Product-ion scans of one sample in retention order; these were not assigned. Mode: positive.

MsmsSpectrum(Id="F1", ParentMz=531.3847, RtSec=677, mz_values=np.array([193.079, 237.107, 255.120, 473.367, 529.381, 529.451, 531.383]), intensity_values=np.array([3, 4, 4, 4, 6, 5, 100]))

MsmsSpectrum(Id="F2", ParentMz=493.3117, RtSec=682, mz_values=np.array([123.041, 181.090, 209.072, 263.120, 336.814, 347.179, 491.218, 491.287, 491.332, 493.313]), intensity_values=np.array([12, 6, 5, 6, 7, 6, 5, 8, 7, 100]))

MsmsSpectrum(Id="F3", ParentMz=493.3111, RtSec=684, mz_values=np.array([123.041, 142.058, 197.074, 207.132, 277.144, 325.160, 437.217, 490.271, 491.339, 493.313]), intensity_values=np.array([14, 7, 6, 6, 5, 5, 6, 5, 9, 100]))

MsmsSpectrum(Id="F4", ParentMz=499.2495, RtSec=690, mz_values=np.array([123.039, 163.070, 197.078, 209.081, 235.130, 253.104, 255.125, 309.165, 325.161]), intensity_values=np.array([68, 70, 70, 100, 62, 63, 90, 61, 64]))

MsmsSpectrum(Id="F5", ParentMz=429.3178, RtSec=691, mz_values=np.array([111.082, 123.039, 427.227, 429.316]), intensity_values=np.array([4, 5, 6, 100]))

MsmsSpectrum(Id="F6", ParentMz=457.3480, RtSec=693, mz_values=np.array([123.040, 209.080, 237.108, 251.079, 269.137, 295.154, 455.339, 457.348]), intensity_values=np.array([13, 6, 6, 5, 6, 7, 10, 100]))

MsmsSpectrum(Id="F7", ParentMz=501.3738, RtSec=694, mz_values=np.array([123.040, 124.044, 179.068, 181.081, 209.076, 295.148, 305.165, 327.191, 501.375]), intensity_values=np.array([10, 6, 6, 6, 7, 6, 7, 6, 100]))

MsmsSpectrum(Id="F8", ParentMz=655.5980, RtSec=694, mz_values=np.array([123.041, 137.056, 181.087, 209.078, 223.092, 237.110, 255.111, 277.144, 655.599]), intensity_values=np.array([5, 3, 2, 6, 3, 4, 2, 3, 100]))

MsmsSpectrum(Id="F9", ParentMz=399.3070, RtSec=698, mz_values=np.array([121.062, 123.040, 163.075, 165.090, 183.062, 209.078, 271.163, 397.292, 399.308]), intensity_values=np.array([5, 5, 4, 8, 6, 11, 4, 6, 100]))

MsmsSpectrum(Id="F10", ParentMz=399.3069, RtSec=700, mz_values=np.array([121.064, 181.077, 197.072, 197.119, 209.074, 211.093, 267.118, 271.159, 399.308]), intensity_values=np.array([13, 4, 5, 4, 5, 7, 4, 8, 100]))

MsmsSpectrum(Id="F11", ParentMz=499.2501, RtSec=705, mz_values=np.array([89.059, 123.041, 181.083, 195.100, 197.082, 223.097, 251.124, 497.276]), intensity_values=np.array([52, 100, 98, 53, 56, 56, 56, 45]))

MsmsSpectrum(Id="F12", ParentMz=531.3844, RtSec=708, mz_values=np.array([123.045, 137.056, 197.080, 209.079, 237.109, 531.384]), intensity_values=np.array([4, 4, 4, 5, 6, 100]))

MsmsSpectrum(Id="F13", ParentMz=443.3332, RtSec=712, mz_values=np.array([123.042, 164.082, 197.079, 251.117, 255.122, 373.228, 381.220, 441.281, 441.317, 443.334]), intensity_values=np.array([5, 3, 3, 2, 2, 2, 2, 2, 3, 100]))

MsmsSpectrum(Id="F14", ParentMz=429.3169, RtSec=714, mz_values=np.array([197.077, 241.106, 427.302, 429.318]), intensity_values=np.array([8, 6, 7, 100]))

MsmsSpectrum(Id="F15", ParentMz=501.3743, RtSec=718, mz_values=np.array([123.040, 181.083, 195.097, 197.077, 209.080, 255.120, 311.146, 445.361, 499.242, 501.375]), intensity_values=np.array([13, 12, 6, 7, 7, 11, 5, 5, 7, 100]))

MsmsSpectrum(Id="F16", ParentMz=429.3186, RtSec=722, mz_values=np.array([181.084, 193.120, 197.076, 209.079, 223.095, 427.223, 427.302, 429.318]), intensity_values=np.array([4, 5, 5, 7, 6, 6, 6, 100]))

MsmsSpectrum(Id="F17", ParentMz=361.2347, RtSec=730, mz_values=np.array([90.976, 131.087, 158.965, 361.235]), intensity_values=np.array([18, 4, 11, 100]))

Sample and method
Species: Homo sapiens
Instrument: maXis
Material: urine
Treatment: storage in fridge for 24 hours
Dataset: Urine Storage Study 5.16.22
Tags: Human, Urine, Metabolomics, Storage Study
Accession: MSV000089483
